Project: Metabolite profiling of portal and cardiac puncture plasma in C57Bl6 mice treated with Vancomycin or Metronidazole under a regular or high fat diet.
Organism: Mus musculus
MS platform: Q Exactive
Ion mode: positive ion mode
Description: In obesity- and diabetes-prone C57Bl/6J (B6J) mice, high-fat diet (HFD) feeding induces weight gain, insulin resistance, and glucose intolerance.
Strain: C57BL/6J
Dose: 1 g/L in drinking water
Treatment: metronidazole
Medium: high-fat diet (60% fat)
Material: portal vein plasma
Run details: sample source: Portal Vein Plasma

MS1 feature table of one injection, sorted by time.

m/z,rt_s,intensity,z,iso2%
297.080,96,3.7e5,-,-
190.070,96,1.8e5,-,-
420.329,96,6.7e5,1,-
576.328,96,4.1e5,1,-
72.701,96,3.0e5,-,-
405.370,96,2.5e5,1,-
488.391,96,1.8e5,1,-
403.230,96,3.2e5,1,-
353.118,96,2.8e5,1,-
474.376,96,2.4e5,-,-
447.381,96,2.1e5,-,-
461.396,97,2.5e5,1,-
431.349,97,4.3e5,1,-
788.280,97,2.4e5,1,-
432.329,97,2.3e6,1,4
415.302,97,2.0e6,1,3
172.114,97,1.3e6,1,-
460.360,97,4.3e5,-,-
413.287,97,4.1e5,-,-
446.344,97,3.8e5,-,-
532.381,97,3.8e5,1,-
746.497,97,3.0e5,1,-
489.125,97,2.3e5,1,-
558.396,97,2.1e5,1,-
718.467,98,2.7e6,1,11
430.313,98,7.3e5,1,-
556.271,98,7.3e5,1,-
279.157,98,5.8e5,1,-
150.054,98,5.7e5,-,-
149.022,98,5.7e5,-,-
204.086,98,5.2e5,-,-
279.230,98,4.9e5,-,-
418.313,98,4.6e5,-,-
530.366,98,4.5e5,1,-
397.292,98,4.4e5,1,-
512.282,98,4.1e5,1,-
668.249,98,3.7e5,-,-
705.455,98,3.4e5,1,-
251.045,98,3.2e5,-,-
732.483,98,2.8e5,-,-
477.391,98,2.8e5,1,-
723.422,98,2.6e5,1,-
489.208,98,2.5e5,1,-
313.141,98,2.4e5,-,-
205.085,98,2.3e5,-,-
171.137,98,2.3e5,-,-
345.254,98,2.2e5,-,-
437.284,98,2.1e5,1,-
220.135,98,2.1e5,-,-
395.204,98,2.1e5,-,-
337.141,98,4.8e5,1,-
695.391,98,2.6e5,1,-
790.523,98,2.0e5,1,-
289.235,98,1.8e5,-,-
182.080,98,1.5e6,1,-
506.235,98,1.5e6,1,7
343.151,98,7.3e5,1,-
401.287,98,3.5e5,-,-
467.224,98,1.9e5,-,-
163.074,98,1.7e6,1,-
404.298,98,9.9e5,1,-
704.451,98,8.3e5,-,-
227.199,98,5.8e5,1,-
373.256,98,5.3e5,-,-
518.366,98,5.0e5,1,-
387.271,98,4.3e5,1,-
360.178,98,3.6e5,1,-
445.364,99,8.4e5,1,-
321.164,99,6.9e5,1,-
776.508,99,6.0e5,1,13
414.225,99,5.9e5,1,-
164.033,99,4.8e5,-,-
390.282,99,4.8e5,-,-
269.097,99,3.6e5,-,-
504.277,99,2.5e5,-,-
330.261,99,2.4e5,-,-
459.380,99,2.2e5,1,-
618.416,99,2.1e5,-,-
690.436,99,2.3e6,1,9
531.404,99,1.8e6,1,-
676.420,99,1.3e6,1,11
199.168,99,6.3e5,-,-
299.256,99,5.8e5,-,-
442.168,99,4.9e5,1,-
376.266,99,4.6e5,1,-
116.052,99,4.3e5,-,-
604.401,99,4.0e5,1,-
297.240,99,3.7e5,-,-
590.386,99,3.5e5,1,-
443.309,99,3.3e5,1,-
344.277,99,3.1e5,1,-
402.281,99,2.9e5,-,-
461.361,99,2.3e5,-,-
269.245,99,2.2e5,-,-
446.235,99,2.0e5,-,-
359.240,99,4.6e5,-,-
281.245,99,4.1e5,1,-
263.126,99,3.6e5,-,-
429.282,99,1.8e5,-,-
283.142,99,1.8e5,-,-
419.240,99,1.8e5,-,-
184.096,100,4.3e5,-,-
576.371,100,3.2e5,1,-
662.406,100,1.5e6,1,-
446.308,100,1.1e6,1,-
648.390,100,8.7e5,1,10
223.168,100,7.7e5,1,-
504.350,100,7.5e5,1,-
221.152,100,6.7e5,1,-
264.052,100,5.1e5,-,-
455.297,100,4.8e5,1,-
487.323,100,3.8e5,-,-
303.229,100,3.3e5,-,-
559.379,100,3.3e5,1,-
249.110,100,2.7e5,-,-
463.375,100,2.6e5,-,-
435.115,100,2.5e5,-,-
195.137,100,2.5e5,-,-
251.199,100,2.4e5,-,-
225.183,100,2.3e5,-,-
734.270,100,2.2e5,1,-
635.378,100,2.1e5,-,-
562.355,100,2.0e5,-,-
667.361,100,2.0e5,-,-
502.261,100,1.9e5,-,-
473.308,100,1.9e6,1,-
383.328,100,5.9e5,-,-
578.255,100,4.2e5,-,-
385.343,100,3.6e5,1,-
495.290,100,3.1e5,-,-
590.421,100,2.6e5,1,-
285.092,100,2.4e5,-,-
250.036,100,2.3e5,-,-
521.417,100,1.9e5,-,-
438.194,100,1.9e5,-,-
604.437,100,1.7e5,-,-
666.613,100,1.0e6,-,-
481.274,100,3.0e5,1,-
594.156,100,2.1e5,-,-
165.090,101,2.8e5,-,-
135.116,101,3.6e5,-,-
243.209,101,3.1e5,-,-
147.116,101,2.9e5,-,-
219.209,101,2.1e5,-,-
149.132,101,2.1e5,-,-
446.250,101,1.9e5,-,-
476.319,101,2.6e6,1,7
459.292,101,2.1e6,-,-
223.987,101,6.6e5,-,-
634.374,101,6.2e5,-,-
441.281,101,5.1e5,1,-
667.616,101,4.8e5,1,-
161.131,101,4.6e5,-,-
175.147,101,3.5e5,-,-
545.365,101,3.3e5,-,-
614.239,101,2.6e5,1,-
121.100,101,2.6e5,-,-
131.533,101,2.2e5,-,-
527.354,101,2.2e5,-,-
189.163,101,2.1e5,-,-
383.364,101,2.0e5,-,-
257.224,101,2.0e5,-,-
553.331,101,2.9e6,1,8
391.282,101,2.7e6,1,6
576.406,101,2.2e6,1,8
562.391,101,1.3e6,1,6
502.240,101,1.0e6,1,-
620.359,101,4.9e5,1,-
502.334,101,4.8e5,1,-
606.344,101,3.8e5,-,-
516.350,101,3.0e5,1,-
373.271,102,1.7e6,1,-
418.276,102,4.5e5,1,-
86.096,102,3.2e5,-,-
432.292,102,2.6e5,-,-
483.232,102,2.6e5,-,-
513.339,102,2.8e6,1,-
432.266,102,1.0e6,-,-
539.316,102,5.3e5,-,-
355.260,102,4.7e5,1,-
546.361,102,2.6e5,-,-
493.274,102,2.0e5,-,-
413.250,102,1.6e6,1,-
517.334,102,1.2e6,1,-
536.367,102,2.8e5,-,-
415.238,102,2.3e5,-,-
409.328,102,2.0e5,-,-
453.243,103,5.1e5,-,-
415.186,103,3.1e5,-,-
325.250,103,3.0e5,-,-
522.235,103,2.7e5,-,-
678.398,103,2.4e5,-,-
592.328,103,2.1e5,-,-
488.319,103,2.0e6,1,-
317.193,103,1.1e6,1,-
334.220,103,9.8e5,1,-
180.101,103,3.5e5,-,-
320.204,103,3.5e5,-,-
453.280,103,2.5e5,-,-
335.234,103,2.3e5,-,-
271.204,103,2.0e5,-,-
525.300,103,3.0e6,1,7
646.535,103,9.5e5,1,26
499.323,103,9.0e5,1,-
449.146,103,3.0e5,-,-
278.129,103,2.0e5,-,-
541.274,103,1.9e5,-,-
399.235,103,2.7e6,1,-
458.271,103,1.4e6,1,-
535.364,103,1.4e6,-,-
439.227,103,1.3e6,1,-
518.330,103,5.0e5,1,-
390.245,103,2.6e5,-,-
611.498,103,2.2e5,-,-
394.223,103,1.9e5,-,-
474.303,104,1.8e6,1,-
431.297,104,1.0e6,-,-
331.245,104,6.1e5,1,-
362.251,104,4.7e5,-,-
411.234,104,4.1e5,-,-
219.194,104,1.9e5,-,-
301.152,104,1.8e5,-,-
489.303,104,2.9e6,1,8
277.126,104,1.3e6,-,-
465.243,104,1.1e6,1,-
511.285,104,1.1e6,1,-
399.271,104,4.9e5,-,-
313.235,104,4.8e5,-,-
345.224,104,4.7e5,-,-
331.209,104,4.5e5,-,-
388.157,104,4.4e5,-,-
413.214,104,3.8e5,-,-
348.235,104,3.3e5,-,-
203.090,104,3.3e5,-,-
388.266,104,3.0e5,-,-
404.261,104,2.8e5,-,-
425.212,104,7.2e5,1,-
86.096,104,3.9e5,-,-
419.177,104,2.7e5,-,-
318.233,104,2.5e5,-,-
115.832,104,1.9e5,-,-
471.292,104,2.4e6,1,-
385.219,104,1.6e6,1,-
648.623,104,9.7e5,1,-
299.219,104,9.6e5,1,-
437.212,104,8.5e5,1,-
451.227,104,5.4e5,-,-
650.639,104,3.7e5,1,-
294.152,104,3.1e5,-,-
157.049,104,2.6e5,-,-
523.354,104,2.2e5,-,-
734.461,104,2.0e5,-,-
360.235,105,2.8e6,-,-
430.240,105,6.8e5,1,-
620.592,105,4.8e5,1,-
120.044,105,2.7e5,-,-
630.613,105,2.6e5,-,-
441.245,105,2.5e5,-,-
636.623,105,2.4e5,-,-
345.261,105,2.1e5,-,-
429.282,105,1.9e5,-,-
386.206,105,1.7e5,-,-
497.269,105,1.7e6,1,-
317.230,105,1.2e6,-,-
371.204,105,7.8e5,1,-
385.256,105,7.3e5,1,-
306.189,105,6.2e5,-,-
411.196,105,6.1e5,1,-
425.249,105,4.7e5,-,-
397.218,105,4.0e5,-,-
372.152,105,3.8e5,-,-
347.223,105,3.3e5,-,-
238.179,105,3.2e5,-,-
211.108,105,3.0e5,-,-
560.229,105,2.3e5,-,-
119.081,105,2.0e5,-,-
302.230,105,1.8e5,-,-
392.225,105,2.5e6,1,-
267.170,105,1.9e6,1,-
256.189,105,1.5e6,-,-
375.199,105,1.4e6,1,-
420.293,105,1.2e6,1,-
622.608,105,1.2e6,1,-
156.137,105,8.0e5,-,-
274.199,105,4.4e5,-,-
174.148,105,3.6e5,-,-
129.090,105,3.5e5,-,-
217.142,105,3.2e5,-,-
205.142,105,3.0e5,-,-
103.800,105,2.8e5,-,-
265.102,105,2.7e5,-,-
341.229,105,2.5e5,-,-
102.091,105,2.3e5,-,-
344.213,105,2.2e5,-,-
138.054,105,1.8e5,-,-
483.253,106,1.3e6,-,-
364.230,106,5.5e5,-,-
361.238,106,5.0e5,-,-
423.196,106,4.3e5,-,-
604.599,106,3.8e5,-,-
242.173,106,2.8e5,-,-
397.181,106,2.7e5,-,-
357.188,106,2.5e5,-,-
230.173,106,2.2e5,-,-
401.338,106,2.0e5,-,-
287.220,106,1.7e5,-,-
346.220,106,1.5e6,-,-
406.277,106,1.5e6,1,-
371.240,106,1.1e6,-,-
389.250,106,7.8e5,-,-
389.286,106,7.5e5,1,-
371.276,106,7.5e5,1,-
178.085,106,6.3e5,-,-
374.251,106,3.2e5,-,-
255.194,106,2.2e5,-,-
309.203,106,2.0e5,-,-
101.059,106,2.0e5,-,-
243.194,106,2.0e5,-,-
432.189,106,1.3e6,1,-
329.147,106,8.4e5,-,-
279.111,106,4.4e5,-,-
327.214,106,4.4e5,-,-
139.111,106,4.1e5,-,-
272.184,106,3.7e5,-,-
253.178,106,3.4e5,-,-
631.234,106,3.2e5,-,-
594.578,106,2.8e5,-,-
383.203,106,2.6e5,-,-
210.111,106,2.6e5,-,-
116.052,106,2.2e5,-,-
378.209,106,1.3e6,1,-
332.204,106,1.3e6,1,-
232.153,106,8.0e5,-,-
304.173,106,7.8e5,-,-
358.219,106,6.5e5,-,-
325.197,106,4.3e5,-,-
115.075,106,3.0e5,-,-
298.134,106,1.7e5,-,-
130.064,106,1.7e5,-,-
447.256,107,1.9e6,1,-
417.281,107,1.4e6,-,-
218.137,107,1.2e6,1,-
350.214,107,9.8e5,1,-
273.204,107,7.9e5,-,-
246.168,107,7.2e5,-,-
357.224,107,6.8e5,-,-
193.121,107,3.9e5,-,-
295.188,107,3.3e5,-,-
666.634,107,3.2e5,-,-
216.158,107,2.7e5,-,-
249.147,107,2.5e5,-,-
456.225,107,2.3e5,-,-
510.220,107,2.1e5,-,-
124.111,107,1.9e5,-,-
269.209,107,1.9e5,-,-
415.229,107,2.9e6,1,-
241.178,107,2.4e6,1,-
390.208,107,1.6e6,-,-
315.178,107,9.2e5,-,-
357.261,107,9.0e5,1,-
392.261,107,7.2e5,-,-
375.271,107,6.9e5,-,-
375.235,107,6.8e5,-,-
301.162,107,6.6e5,-,-
423.211,107,5.2e5,-,-
185.116,107,5.0e5,-,-
476.282,107,4.7e5,-,-
347.167,107,4.2e5,-,-
333.188,107,4.1e5,-,-
306.225,107,3.9e5,-,-
195.137,107,3.5e5,-,-
210.147,107,3.3e5,-,-
185.127,107,2.8e5,-,-
295.152,107,2.4e5,-,-
265.178,107,2.3e5,-,-
330.150,107,2.2e5,-,-
311.219,107,2.1e5,-,-
365.191,107,1.9e5,-,-
640.618,107,1.8e5,-,-
469.238,107,1.3e6,1,-
155.106,107,1.1e6,-,-
318.188,107,8.7e5,-,-
228.158,107,7.4e5,-,-
311.181,107,6.4e5,-,-
287.147,107,5.7e5,-,-
409.180,107,4.9e5,-,-
203.127,107,4.2e5,-,-
256.174,107,2.9e5,-,-
132.044,107,2.9e5,-,-
508.205,107,2.8e5,-,-
298.199,107,2.3e5,-,-
279.193,107,2.0e5,-,-
276.215,107,1.3e6,-,-
455.222,107,1.2e6,-,-
221.152,107,9.5e5,-,-
320.240,107,8.1e5,-,-
406.313,107,8.0e5,-,-
364.194,107,6.0e5,-,-
109.101,107,5.7e5,-,-
107.085,107,5.4e5,-,-
